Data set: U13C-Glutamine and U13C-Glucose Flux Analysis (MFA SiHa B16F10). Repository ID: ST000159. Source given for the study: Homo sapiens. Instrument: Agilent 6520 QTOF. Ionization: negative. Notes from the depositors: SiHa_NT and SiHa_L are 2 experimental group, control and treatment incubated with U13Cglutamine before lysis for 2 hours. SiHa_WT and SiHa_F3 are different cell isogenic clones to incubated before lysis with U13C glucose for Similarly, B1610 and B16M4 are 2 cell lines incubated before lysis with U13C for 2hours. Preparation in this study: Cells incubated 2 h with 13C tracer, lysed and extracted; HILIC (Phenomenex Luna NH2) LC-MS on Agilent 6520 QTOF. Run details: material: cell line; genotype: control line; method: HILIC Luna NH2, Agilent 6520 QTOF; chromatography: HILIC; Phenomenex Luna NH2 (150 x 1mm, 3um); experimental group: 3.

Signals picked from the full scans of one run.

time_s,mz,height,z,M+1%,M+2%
1424,317.892,1.7e3,-,-,-
1424,408.829,1.4e3,-,-,-
1426,683.790,1.1e3,-,-,-
1427,176.896,2.7e3,-,-,-
1427,295.888,1.4e3,-,-,-
1428,196.991,1.2e3,-,-,-
1429,1041.040,2.3e3,-,-,-
1429,550.767,1.6e3,-,-,-
1429,208.072,1.3e3,-,-,-
1431,442.870,2.5e3,-,-,-
1432,413.863,3.4e3,-,-,-
1432,373.864,1.1e3,-,-,-
1433,176.927,2.9e3,-,-,-
1434,598.820,1.0e3,1,35,-
1435,350.864,1.9e3,-,-,-
1436,254.956,2.0e3,-,-,-
1436,235.920,1.0e3,-,-,-
1437,285.046,1.8e3,-,-,-
1437,379.908,1.6e3,-,-,-
1437,177.038,1.3e3,-,-,-
1438,492.803,1.2e3,-,-,-
1438,248.870,1.2e3,-,-,-
1438,742.761,1.0e3,-,-,-
1439,622.822,1.7e3,-,-,-
1439,691.974,1.4e3,-,-,-
1440,501.839,2.6e3,-,-,-
1440,208.934,1.3e3,-,-,-
1440,621.824,1.2e3,-,-,-
1440,381.904,1.2e3,-,-,-
1441,434.971,1.1e3,-,-,-
1441,334.142,1.1e3,-,-,-
1442,413.857,3.8e3,-,-,-
1442,682.790,2.2e3,-,-,-
1443,193.053,1.1e3,-,-,-
1444,195.906,2.8e3,-,-,-
1444,312.981,1.3e3,-,-,-
1444,264.007,1.2e3,-,-,-
1444,674.788,1.1e3,-,-,-
1445,499.842,3.0e3,-,-,-
1445,176.918,2.8e3,-,-,-
